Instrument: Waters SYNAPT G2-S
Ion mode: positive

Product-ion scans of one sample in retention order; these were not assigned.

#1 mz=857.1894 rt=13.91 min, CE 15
[121.075, 314] | [153.047, 335] | [172.075, 298] | [277.247, 418] | [280.159, 507] | [292.005, 277] | [311.881, 497] | [342.126, 272]
[494.269, 251] | [514.773, 293] | [607.378, 424] | [616.372, 246] | [628.322, 251] | [637.404, 267] | [637.437, 371] | [649.302, 298]
[683.939, 303] | [699.752, 324] | [708.358, 596] | [708.739, 246] | [726.447, 293] | [732.745, 763] | [733.445, 805] | [762.280, 795]
[762.442, 340] | [764.454, 256] | [770.428, 277] | [784.242, 329] | [789.993, 565] | [809.573, 371] | [821.998, 293] | [822.678, 408]
[826.298, 267] | [826.881, 999] | [846.021, 476] | [847.145, 418]

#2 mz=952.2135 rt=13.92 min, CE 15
[212.130, 387] | [570.878, 284] | [597.882, 318] | [621.886, 407] | [642.036, 284] | [653.977, 613] | [654.896, 274] | [667.107, 284]
[681.519, 294] | [681.538, 554] | [682.641, 269] | [701.456, 534] | [714.372, 301] | [731.434, 495] | [732.007, 892] | [832.983, 710]
[837.457, 412] | [844.223, 294] | [845.462, 265] | [848.727, 784] | [854.034, 436] | [866.707, 510] | [899.828, 294] | [911.266, 274]
[914.328, 446] | [919.963, 338] | [922.030, 798] | [923.501, 446] | [925.780, 412] | [929.401, 686] | [929.469, 387] | [929.632, 725]
[938.295, 730] | [942.137, 446] | [948.662, 999] | [949.829, 593]

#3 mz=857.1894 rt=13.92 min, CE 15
[91.047, 341] | [139.091, 213] | [140.070, 224] | [301.879, 540] | [325.188, 202] | [366.796, 250] | [378.655, 209] | [403.750, 261]
[411.270, 246] | [569.849, 305] | [573.005, 683] | [603.356, 268] | [619.755, 202] | [632.444, 213] | [634.235, 217] | [636.052, 228]
[639.880, 231] | [678.392, 441] | [679.073, 253] | [688.746, 217] | [704.909, 228] | [723.440, 195] | [724.981, 268] | [773.681, 330]
[781.478, 250] | [800.929, 352] | [805.277, 576] | [815.390, 518] | [815.722, 632] | [817.464, 999] | [828.089, 209] | [836.997, 334]
[842.292, 679] | [845.678, 466] | [846.615, 503] | [857.195, 371]

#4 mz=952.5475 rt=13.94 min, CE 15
[344.360, 499] | [355.361, 320] | [373.922, 136] | [554.963, 137] | [601.105, 119] | [609.032, 100] | [615.161, 173] | [618.090, 130]
[678.350, 100] | [711.154, 105] | [716.935, 134] | [739.925, 100] | [790.001, 223] | [800.015, 103] | [811.724, 98] | [876.814, 123]
[884.540, 123] | [887.197, 108] | [891.635, 388] | [892.291, 161] | [893.184, 141] | [899.295, 116] | [910.864, 121] | [914.128, 249]
[914.437, 105] | [923.418, 126] | [934.546, 205] | [940.381, 305] | [942.688, 137] | [947.311, 287] | [948.204, 132] | [952.552, 999]

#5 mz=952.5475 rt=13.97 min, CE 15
[104.044, 540] | [129.095, 999] | [142.113, 415] | [227.168, 289] | [260.098, 318] | [287.140, 718] | [298.155, 355] | [373.193, 481]
[392.236, 415] | [418.210, 333] | [438.755, 385] | [471.260, 311] | [568.282, 281] | [648.906, 385] | [654.197, 348] | [662.393, 688]
[663.315, 318] | [679.000, 400] | [698.721, 489] | [702.723, 452] | [707.300, 363] | [710.409, 333] | [754.451, 370] | [799.242, 866]
[804.561, 348] | [816.540, 385] | [818.752, 814] | [842.853, 281] | [843.818, 304] | [846.003, 444] | [858.546, 289] | [899.055, 726]
[903.538, 378] | [910.547, 289] | [920.253, 792] | [945.207, 459]

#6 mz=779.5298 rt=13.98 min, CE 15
[70.058, 261] | [244.127, 253] | [396.229, 274] | [402.252, 253] | [404.230, 320] | [464.269, 274] | [500.171, 965] | [501.268, 240]
[507.846, 662] | [536.578, 308] | [560.369, 287] | [584.021, 240] | [586.181, 476] | [602.702, 249] | [617.600, 624] | [618.150, 303]
[644.390, 295] | [647.698, 257] | [649.405, 341] | [680.736, 270] | [682.651, 367] | [683.149, 245] | [704.388, 443] | [704.411, 308]
[711.473, 303] | [716.947, 249] | [724.617, 443] | [725.953, 346] | [761.445, 510] | [761.515, 434] | [761.937, 371] | [768.650, 999]
[770.926, 278] | [774.085, 240] | [775.539, 240] | [779.540, 582]

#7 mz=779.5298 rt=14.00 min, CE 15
[84.073, 417] | [101.103, 131] | [104.043, 156] | [110.065, 164] | [120.073, 183] | [129.092, 156] | [169.126, 149] | [200.759, 144]
[214.150, 114] | [226.148, 131] | [272.135, 151] | [473.205, 126] | [527.000, 166] | [550.277, 198] | [553.335, 174] | [559.059, 154]
[566.865, 139] | [570.342, 243] | [586.349, 161] | [593.024, 198] | [604.709, 169] | [618.398, 245] | [620.535, 260] | [623.875, 196]
[678.635, 270] | [682.659, 240] | [725.931, 131] | [733.447, 166] | [735.405, 146] | [759.420, 235] | [761.414, 117] | [761.827, 126]
[765.474, 238] | [772.166, 169] | [773.316, 999] | [776.421, 208]

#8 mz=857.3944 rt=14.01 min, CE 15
[104.046, 296] | [129.094, 284] | [219.181, 296] | [260.100, 333] | [354.179, 260] | [578.987, 274] | [596.345, 383] | [629.328, 281]
[636.031, 492] | [653.582, 267] | [663.373, 464] | [663.468, 292] | [673.593, 303] | [676.826, 281] | [684.533, 408] | [725.947, 689]
[727.461, 341] | [735.506, 412] | [761.763, 369] | [762.271, 436] | [777.423, 587] | [797.279, 426] | [804.206, 317] | [808.513, 475]
[816.785, 359] | [816.965, 675] | [817.035, 598] | [820.659, 826] | [821.786, 608] | [829.902, 689] | [835.303, 306] | [837.038, 742]
[853.554, 317] | [854.226, 292] | [854.614, 500] | [857.390, 999]

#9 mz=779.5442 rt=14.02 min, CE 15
[86.090, 115] | [129.095, 170] | [167.072, 182] | [185.116, 124] | [187.137, 250] | [257.161, 187] | [258.774, 441] | [324.238, 109]
[345.129, 172] | [388.738, 330] | [400.276, 121] | [424.315, 109] | [476.268, 116] | [515.266, 126] | [536.137, 286] | [545.728, 284]
[564.344, 112] | [575.269, 114] | [579.659, 276] | [587.708, 153] | [587.858, 121] | [635.900, 182] | [640.363, 155] | [652.848, 291]
[669.845, 172] | [673.191, 131] | [682.394, 209] | [685.916, 192] | [694.080, 172] | [700.081, 172] | [713.206, 126] | [727.416, 136]
[746.997, 153] | [752.297, 131] | [772.182, 143] | [779.537, 999]

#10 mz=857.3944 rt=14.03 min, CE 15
[84.073, 322] | [119.040, 223] | [195.107, 216] | [196.089, 208] | [238.148, 216] | [282.173, 269] | [316.191, 223] | [342.209, 246]
[391.196, 260] | [394.239, 272] | [441.207, 586] | [465.976, 291] | [469.156, 284] | [527.302, 204] | [527.658, 223] | [577.851, 216]
[635.386, 246] | [677.815, 367] | [682.361, 291] | [704.421, 329] | [717.913, 220] | [725.818, 276] | [727.350, 204] | [733.711, 231]
[743.671, 250] | [744.886, 204] | [802.350, 220] | [805.065, 307] | [823.496, 238] | [829.201, 291] | [833.871, 314] | [839.316, 999]
[850.976, 231] | [852.867, 329] | [854.713, 534] | [857.390, 307]

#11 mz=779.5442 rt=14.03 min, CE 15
[91.045, 345] | [136.066, 218] | [205.095, 292] | [236.117, 287] | [260.101, 278] | [341.146, 340] | [365.227, 207] | [462.163, 244]
[483.305, 441] | [541.340, 213] | [546.244, 244] | [546.512, 526] | [552.676, 457] | [561.320, 478] | [564.535, 999] | [587.411, 229]
[602.349, 207] | [603.023, 531] | [634.865, 330] | [639.437, 266] | [641.029, 255] | [652.944, 760] | [679.337, 462] | [682.648, 935]
[685.402, 292] | [703.878, 223] | [705.907, 303] | [729.913, 345] | [741.452, 399] | [744.218, 361] | [761.952, 313] | [763.457, 390]
[765.001, 239] | [770.431, 234] | [770.541, 335] | [774.371, 569]

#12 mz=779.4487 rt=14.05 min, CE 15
[139.081, 430] | [187.137, 712] | [211.103, 293] | [239.266, 999] | [272.134, 373] | [322.150, 396] | [332.208, 281] | [343.148, 409]
[344.184, 316] | [349.248, 861] | [391.165, 321] | [445.873, 327] | [512.312, 706] | [515.630, 517] | [515.862, 327] | [563.555, 281]
[564.009, 304] | [578.876, 373] | [595.601, 419] | [606.380, 379] | [636.901, 350] | [643.365, 310] | [693.317, 333] | [709.909, 390]
[710.419, 454] | [727.072, 614] | [727.185, 723] | [728.712, 310] | [740.167, 396] | [743.009, 448] | [747.687, 327] | [751.471, 362]
[752.138, 580] | [755.449, 345] | [757.294, 861] | [759.457, 281]

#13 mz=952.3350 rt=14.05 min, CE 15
[124.927, 786] | [223.101, 294] | [412.185, 185] | [556.210, 260] | [557.196, 437] | [684.429, 216] | [722.024, 278] | [725.934, 232]
[773.910, 336] | [789.993, 284] | [824.341, 307] | [848.410, 198] | [852.284, 250] | [852.673, 195] | [854.881, 237] | [866.084, 185]
[866.459, 182] | [866.760, 182] | [878.563, 185] | [899.068, 226] | [900.010, 198] | [909.544, 169] | [913.532, 208] | [917.248, 242]
[922.902, 263] | [926.499, 508] | [932.035, 984] | [932.955, 911] | [933.960, 362] | [934.460, 307] | [938.237, 377] | [939.023, 424]
[946.552, 195] | [946.595, 289] | [950.031, 255] | [952.325, 999]

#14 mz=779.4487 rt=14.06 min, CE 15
[84.037, 386] | [86.091, 598] | [111.049, 352] | [129.093, 569] | [166.053, 830] | [187.140, 380] | [197.079, 359] | [226.076, 380]
[240.133, 415] | [379.170, 457] | [482.247, 457] | [483.223, 408] | [543.289, 352] | [569.119, 844] | [594.412, 682] | [601.125, 514]
[607.373, 464] | [626.258, 605] | [629.886, 633] | [678.403, 373] | [682.402, 380] | [682.899, 647] | [700.515, 584] | [704.936, 394]
[723.136, 492] | [726.954, 359] | [730.801, 788] | [733.102, 471] | [756.466, 464] | [757.091, 999] | [759.100, 549] | [759.739, 661]
[759.956, 549] | [764.925, 394] | [771.214, 401] | [779.445, 549]

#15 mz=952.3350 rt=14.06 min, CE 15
[334.027, 289] | [353.021, 298] | [432.368, 999] | [447.024, 285] | [486.794, 234] | [625.887, 446] | [626.804, 302] | [660.929, 285]
[671.340, 251] | [675.377, 327] | [691.186, 442] | [697.422, 267] | [700.070, 272] | [761.270, 281] | [764.373, 242] | [765.474, 289]
[805.409, 829] | [821.793, 595] | [824.527, 621] | [838.678, 340] | [845.526, 242] | [854.036, 820] | [863.263, 306] | [874.350, 306]
[876.832, 578] | [886.100, 255] | [893.957, 425] | [902.007, 264] | [909.877, 685] | [913.604, 242] | [915.170, 264] | [920.608, 510]
[933.990, 519] | [939.363, 247] | [944.138, 722] | [946.993, 765]

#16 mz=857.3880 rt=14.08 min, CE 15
[86.042, 201] | [166.054, 169] | [234.164, 169] | [312.207, 184] | [372.189, 155] | [428.821, 267] | [440.264, 178] | [530.997, 379]
[649.585, 270] | [657.041, 482] | [679.067, 187] | [682.394, 465] | [682.896, 155] | [683.148, 175] | [726.727, 161] | [735.286, 330]
[736.424, 284] | [760.900, 215] | [778.482, 169] | [795.979, 158] | [797.643, 155] | [802.979, 221] | [815.626, 258] | [815.771, 161]
[817.225, 164] | [836.457, 588] | [842.993, 348] | [844.110, 161] | [844.595, 925] | [844.723, 278] | [845.076, 204] | [845.216, 677]
[848.676, 178] | [849.450, 999] | [849.676, 399] | [854.549, 339]

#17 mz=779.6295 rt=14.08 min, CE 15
[90.934, 999] | [104.046, 91] | [129.066, 66] | [129.093, 94] | [129.096, 63] | [136.068, 85] | [149.067, 84] | [167.075, 71]
[187.140, 65] | [215.134, 103] | [261.158, 65] | [354.223, 97] | [438.176, 209] | [478.966, 105] | [547.308, 90] | [557.675, 90]
[584.989, 76] | [602.385, 149] | [622.401, 73] | [653.379, 144] | [673.338, 73] | [688.649, 218] | [690.281, 109] | [690.800, 95]
[709.741, 173] | [716.432, 87] | [716.935, 63] | [721.531, 190] | [726.316, 153] | [726.866, 248] | [729.954, 73] | [762.405, 172]
[763.643, 242] | [765.151, 100] | [765.703, 67] | [772.772, 119]

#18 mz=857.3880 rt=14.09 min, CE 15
[72.075, 364] | [86.088, 834] | [224.162, 356] | [399.158, 326] | [463.080, 313] | [512.220, 597] | [517.320, 516] | [524.617, 339]
[540.147, 500] | [564.364, 292] | [588.688, 296] | [599.328, 347] | [599.657, 351] | [677.908, 296] | [682.645, 343] | [684.115, 402]
[700.081, 313] | [713.934, 288] | [736.276, 423] | [739.971, 364] | [762.718, 360] | [772.331, 347] | [782.957, 309] | [789.992, 999]
[790.503, 669] | [797.317, 373] | [805.458, 339] | [817.210, 563] | [820.202, 394] | [824.357, 313] | [824.383, 381] | [824.519, 394]
[827.881, 792] | [841.633, 364] | [852.115, 373] | [857.383, 711]

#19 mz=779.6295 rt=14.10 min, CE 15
[102.045, 358] | [187.137, 518] | [197.128, 420] | [211.140, 463] | [212.098, 302] | [223.111, 382] | [230.105, 500] | [289.155, 302]
[304.111, 333] | [319.195, 321] | [443.260, 321] | [494.191, 327] | [542.847, 321] | [563.346, 420] | [593.370, 654] | [609.318, 592]
[617.269, 666] | [634.819, 438] | [638.361, 333] | [639.769, 999] | [678.400, 537] | [694.784, 401] | [696.241, 679] | [698.903, 370]
[714.422, 382] | [720.812, 358] | [725.946, 629] | [734.088, 426] | [739.436, 570] | [739.450, 339] | [741.536, 407] | [754.495, 327]
[759.187, 364] | [759.639, 395] | [773.954, 376] | [776.940, 315]

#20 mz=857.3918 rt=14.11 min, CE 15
[84.073, 150] | [177.109, 163] | [223.097, 157] | [223.151, 162] | [234.120, 182] | [243.078, 147] | [260.103, 257] | [382.831, 311]
[394.673, 247] | [398.240, 138] | [585.846, 146] | [628.917, 215] | [723.408, 154] | [758.769, 177] | [759.020, 275] | [759.776, 152]
[761.360, 225] | [772.430, 138] | [777.695, 194] | [779.135, 163] | [795.555, 267] | [809.315, 146] | [811.431, 291] | [815.352, 289]
[816.952, 245] | [817.853, 241] | [820.496, 263] | [836.082, 176] | [843.137, 163] | [844.085, 150] | [845.497, 157] | [847.639, 154]
[850.504, 227] | [854.621, 263] | [855.545, 241] | [857.392, 999]

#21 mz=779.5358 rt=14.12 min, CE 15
[129.095, 282] | [139.079, 125] | [142.023, 999] | [170.077, 133] | [236.143, 178] | [243.132, 133] | [286.807, 772] | [373.223, 133]
[431.003, 225] | [483.727, 123] | [487.215, 178] | [551.786, 151] | [599.903, 317] | [661.420, 130] | [673.079, 187] | [676.395, 161]
[677.364, 156] | [682.639, 320] | [682.907, 381] | [687.367, 163] | [688.454, 251] | [692.891, 123] | [695.791, 260] | [704.907, 130]
[724.270, 230] | [726.411, 421] | [726.441, 144] | [729.245, 137] | [744.283, 386] | [755.343, 694] | [761.600, 173] | [761.704, 204]
[762.382, 168] | [773.416, 159] | [777.391, 142] | [779.537, 391]

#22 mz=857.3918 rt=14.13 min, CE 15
[101.061, 279] | [129.094, 501] | [136.066, 262] | [243.129, 268] | [243.137, 384] | [268.199, 284] | [300.119, 313] | [321.147, 360]
[384.739, 436] | [429.292, 275] | [521.995, 660] | [526.992, 258] | [580.859, 859] | [661.419, 258] | [682.937, 360] | [717.775, 491]
[726.451, 305] | [730.389, 605] | [738.426, 300] | [762.085, 300] | [791.009, 267] | [795.968, 588] | [798.486, 269] | [814.813, 635]
[817.467, 525] | [825.016, 622] | [826.339, 504] | [831.342, 652] | [835.386, 347] | [847.492, 868] | [851.499, 313] | [851.765, 390]
[854.397, 398] | [854.520, 368] | [855.862, 326] | [857.401, 999]

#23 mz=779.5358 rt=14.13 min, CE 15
[72.074, 200] | [86.088, 205] | [143.036, 222] | [239.153, 147] | [252.148, 178] | [255.145, 144] | [357.141, 274] | [409.084, 640]
[415.763, 310] | [473.231, 144] | [474.194, 161] | [513.937, 217] | [523.839, 203] | [526.891, 193] | [532.343, 459] | [550.267, 159]
[564.350, 151] | [570.025, 999] | [578.438, 161] | [579.379, 227] | [584.965, 332] | [591.372, 139] | [596.113, 261] | [657.215, 237]
[661.416, 462] | [666.915, 225] | [667.419, 173] | [682.649, 213] | [682.903, 276] | [693.752, 154] | [709.738, 252] | [719.437, 291]
[727.917, 159] | [761.755, 249] | [764.482, 271] | [771.937, 276]

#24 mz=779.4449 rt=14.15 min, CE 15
[104.045, 314] | [184.171, 284] | [286.137, 257] | [334.835, 371] | [366.305, 624] | [464.985, 275] | [510.829, 305] | [568.196, 297]
[569.351, 301] | [574.658, 336] | [597.185, 292] | [598.260, 253] | [620.331, 244] | [633.713, 257] | [637.313, 240] | [661.421, 986]
[661.437, 319] | [661.915, 249] | [663.897, 497] | [678.386, 363] | [682.651, 270] | [684.392, 300] | [697.914, 484] | [707.750, 257]
[710.390, 750] | [726.531, 584] | [726.748, 999] | [726.978, 501] | [730.087, 698] | [741.247, 384] | [743.131, 716] | [753.959, 249]
[756.273, 371] | [768.411, 449] | [771.929, 284] | [771.952, 275]

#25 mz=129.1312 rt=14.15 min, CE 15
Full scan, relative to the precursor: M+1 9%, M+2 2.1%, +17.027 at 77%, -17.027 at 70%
[84.154, 908] | [112.106, 999]

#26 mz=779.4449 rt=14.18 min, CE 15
[84.074, 356] | [120.072, 419] | [129.093, 253] | [129.099, 239] | [143.082, 340] | [149.066, 282] | [169.111, 230] | [178.093, 261]
[207.127, 309] | [215.132, 293] | [229.111, 272] | [254.145, 382] | [266.145, 361] | [285.225, 256] | [287.173, 319] | [323.166, 256]
[350.221, 272] | [354.245, 298] | [355.166, 565] | [373.197, 303] | [396.204, 476] | [423.250, 261] | [445.296, 267] | [448.120, 408]
[497.203, 230] | [561.975, 638] | [575.304, 999] | [600.391, 293] | [635.711, 261] | [661.420, 565] | [672.462, 340] | [703.969, 246]
[705.805, 235] | [719.766, 392] | [726.441, 539] | [729.495, 392]

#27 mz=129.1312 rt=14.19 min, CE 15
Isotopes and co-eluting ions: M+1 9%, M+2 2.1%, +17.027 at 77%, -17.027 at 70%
[73.978, 999]

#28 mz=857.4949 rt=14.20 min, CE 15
[84.072, 100] | [113.065, 109] | [150.070, 100] | [201.938, 125] | [250.160, 123] | [373.211, 102] | [536.805, 97] | [549.983, 216]
[604.785, 263] | [605.023, 275] | [612.014, 165] | [686.726, 112] | [698.901, 132] | [735.783, 301] | [743.545, 109] | [758.435, 155]
[761.767, 163] | [761.789, 222] | [769.745, 321] | [781.920, 109] | [794.431, 295] | [803.958, 135] | [811.094, 153] | [811.322, 206]
[817.340, 240] | [825.261, 158] | [828.001, 104] | [841.218, 342] | [845.029, 114] | [845.464, 128] | [849.486, 999] | [849.765, 151]
[850.849, 118] | [851.569, 323] | [855.017, 140] | [857.494, 125]

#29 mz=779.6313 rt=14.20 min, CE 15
[72.073, 177] | [84.036, 293] | [84.072, 210] | [101.063, 193] | [120.072, 282] | [169.130, 261] | [178.043, 174] | [194.124, 180]
[378.193, 187] | [480.294, 174] | [521.847, 187] | [567.318, 184] | [574.042, 168] | [595.333, 168] | [608.834, 180] | [611.281, 251]
[635.374, 210] | [636.869, 193] | [651.353, 245] | [653.869, 361] | [676.897, 232] | [681.459, 164] | [682.394, 261] | [684.401, 190]
[690.430, 239] | [694.343, 180] | [705.128, 197] | [708.930, 180] | [719.407, 168] | [725.946, 258] | [726.456, 200] | [729.086, 326]
[741.681, 335] | [758.242, 706] | [758.729, 419] | [777.354, 999]

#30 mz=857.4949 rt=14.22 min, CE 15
[188.143, 71] | [239.144, 70] | [260.107, 130] | [260.156, 71] | [286.866, 999] | [316.954, 184] | [370.215, 80] | [383.748, 111]
[397.222, 85] | [475.863, 98] | [480.551, 113] | [485.185, 88] | [525.281, 77] | [558.083, 90] | [568.844, 127] | [586.695, 80]
[634.153, 90] | [682.651, 91] | [702.839, 86] | [708.418, 76] | [717.429, 75] | [725.954, 127] | [726.945, 88] | [761.693, 84]
[770.487, 87] | [772.144, 77] | [776.897, 82] | [790.007, 128] | [794.655, 108] | [803.500, 127] | [804.708, 92] | [806.913, 71]
[831.350, 313] | [834.467, 108] | [855.036, 85] | [857.493, 85]

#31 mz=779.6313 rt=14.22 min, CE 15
[69.996, 434] | [70.057, 519] | [84.037, 651] | [129.096, 612] | [179.126, 674] | [205.092, 597] | [215.139, 387] | [236.134, 411]
[251.145, 411] | [295.171, 418] | [296.201, 372] | [400.763, 379] | [441.281, 434] | [510.837, 403] | [543.622, 519] | [556.293, 488]
[569.336, 372] | [602.355, 488] | [631.370, 620] | [635.702, 558] | [639.953, 620] | [652.798, 635] | [663.077, 783] | [664.031, 527]
[682.654, 697] | [683.402, 449] | [691.422, 604] | [698.743, 387] | [704.406, 379] | [706.295, 411] | [728.802, 387] | [734.741, 999]
[764.487, 534] | [765.358, 356] | [772.195, 527] | [773.051, 411]

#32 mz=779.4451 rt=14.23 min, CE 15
[104.048, 211] | [110.017, 164] | [114.084, 257] | [139.045, 201] | [178.047, 178] | [260.106, 372] | [296.170, 241] | [297.063, 165]
[320.286, 234] | [341.157, 218] | [419.197, 214] | [523.309, 214] | [544.335, 247] | [546.316, 458] | [566.635, 597] | [567.666, 204]
[568.281, 204] | [615.992, 317] | [619.321, 195] | [624.521, 999] | [655.275, 234] | [656.256, 270] | [657.360, 336] | [659.849, 195]
[660.893, 178] | [664.026, 171] | [682.642, 333] | [692.635, 175] | [718.665, 373] | [726.960, 422] | [740.411, 165] | [750.385, 254]
[761.768, 356] | [761.934, 359] | [764.441, 208] | [769.442, 188]

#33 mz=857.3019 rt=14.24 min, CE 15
[86.088, 309] | [98.052, 262] | [104.048, 331] | [111.067, 276] | [115.078, 332] | [136.069, 272] | [225.094, 341] | [228.907, 451]
[260.102, 330] | [324.186, 382] | [328.660, 852] | [519.526, 636] | [536.814, 378] | [585.325, 267] | [628.094, 645] | [653.415, 999]
[683.152, 382] | [686.625, 461] | [719.935, 276] | [722.423, 456] | [731.419, 318] | [752.078, 589] | [758.609, 290] | [789.804, 368]
[790.002, 304] | [808.717, 714] | [811.470, 286] | [816.482, 262] | [824.047, 732] | [831.337, 520] | [832.939, 677] | [845.068, 751]
[850.499, 424] | [854.171, 576] | [855.784, 539] | [857.301, 866]

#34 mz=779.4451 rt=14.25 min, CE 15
[95.054, 92] | [201.111, 50] | [216.093, 68] | [271.124, 71] | [272.135, 59] | [297.116, 57] | [346.663, 999] | [365.272, 64]
[374.241, 59] | [429.206, 92] | [440.337, 57] | [442.298, 84] | [502.319, 51] | [510.842, 54] | [515.975, 165] | [532.764, 53]
[547.349, 90] | [559.261, 51] | [564.676, 53] | [575.820, 107] | [592.336, 62] | [629.709, 83] | [635.383, 97] | [636.379, 54]
[661.913, 56] | [662.431, 133] | [663.018, 88] | [682.643, 59] | [682.892, 91] | [686.099, 145] | [686.786, 113] | [709.511, 144]
[710.116, 68] | [727.455, 78] | [728.735, 244] | [753.605, 69]

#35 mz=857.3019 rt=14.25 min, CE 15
[50.903, 231] | [102.070, 302] | [104.044, 229] | [187.139, 334] | [219.139, 239] | [240.133, 247] | [245.141, 326] | [463.140, 398]
[466.196, 386] | [491.779, 478] | [494.274, 406] | [547.063, 999] | [564.824, 752] | [667.702, 302] | [678.927, 422] | [714.403, 796]
[716.938, 318] | [722.054, 243] | [730.678, 330] | [747.051, 561] | [756.057, 306] | [758.947, 243] | [762.930, 474] | [765.015, 700]
[775.295, 485] | [775.624, 231] | [790.839, 267] | [804.931, 350] | [816.564, 609] | [824.951, 362] | [828.718, 362] | [838.123, 402]
[838.482, 589] | [849.451, 287] | [850.736, 235] | [851.684, 386]

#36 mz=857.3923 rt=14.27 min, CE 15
[84.037, 269] | [84.071, 316] | [167.111, 242] | [181.052, 239] | [212.104, 367] | [385.163, 229] | [441.767, 273] | [442.234, 309]
[515.563, 242] | [544.334, 232] | [564.006, 262] | [565.122, 417] | [582.747, 784] | [619.886, 276] | [636.718, 316] | [666.744, 293]
[700.095, 256] | [758.592, 390] | [760.769, 279] | [779.489, 242] | [791.458, 343] | [806.712, 269] | [816.159, 663] | [816.713, 289]
[817.976, 491] | [821.098, 242] | [827.172, 683] | [831.208, 326] | [839.631, 340] | [840.236, 279] | [842.101, 383] | [848.705, 235]
[850.912, 666] | [854.022, 336] | [855.883, 289] | [857.395, 999]

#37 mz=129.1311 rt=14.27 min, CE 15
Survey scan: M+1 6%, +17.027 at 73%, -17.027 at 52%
[84.076, 847] | [98.088, 326] | [112.104, 999]

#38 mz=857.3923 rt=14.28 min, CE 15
[70.057, 121] | [75.997, 122] | [142.118, 100] | [253.162, 104] | [270.135, 191] | [301.130, 107] | [368.201, 115] | [373.179, 119]
[511.088, 180] | [521.323, 105] | [637.127, 139] | [696.355, 98] | [736.791, 183] | [740.426, 133] | [761.766, 145] | [773.711, 221]
[779.661, 97] | [781.973, 164] | [789.997, 124] | [795.156, 94] | [813.138, 119] | [814.481, 105] | [817.069, 138] | [817.091, 155]
[817.229, 143] | [817.575, 103] | [817.588, 145] | [819.996, 122] | [823.463, 142] | [832.744, 174] | [837.749, 112] | [849.061, 264]
[849.986, 256] | [851.914, 156] | [854.736, 940] | [857.401, 999]

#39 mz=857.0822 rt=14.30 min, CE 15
[87.051, 264] | [149.065, 283] | [275.314, 250] | [328.264, 382] | [353.181, 225] | [402.248, 225] | [410.484, 281] | [583.809, 399]
[608.353, 267] | [635.723, 258] | [644.987, 227] | [661.916, 267] | [678.389, 241] | [680.856, 233] | [682.390, 314] | [682.411, 354]
[771.266, 253] | [771.638, 241] | [776.938, 233] | [791.010, 281] | [795.441, 999] | [798.152, 354] | [816.968, 275] | [817.274, 303]
[817.332, 309] | [817.350, 714] | [817.612, 589] | [817.723, 250] | [820.099, 326] | [820.210, 581] | [827.884, 250] | [838.709, 819]
[842.486, 517] | [844.688, 539] | [851.390, 387] | [852.836, 390]

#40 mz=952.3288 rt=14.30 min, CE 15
[299.870, 159] | [309.151, 135] | [465.329, 159] | [470.783, 198] | [540.335, 135] | [662.085, 569] | [668.037, 175] | [720.147, 368]
[745.456, 131] | [765.076, 177] | [770.470, 152] | [804.851, 200] | [825.163, 165] | [878.971, 154] | [883.805, 193] | [889.677, 211]
[910.771, 358] | [913.937, 131] | [915.639, 162] | [918.118, 133] | [931.519, 323] | [933.449, 143] | [933.682, 185] | [933.963, 310]
[935.562, 368] | [936.513, 274] | [936.666, 193] | [938.930, 180] | [940.665, 272] | [944.392, 285] | [946.476, 131] | [949.964, 148]
[950.116, 250] | [950.286, 268] | [952.328, 999]
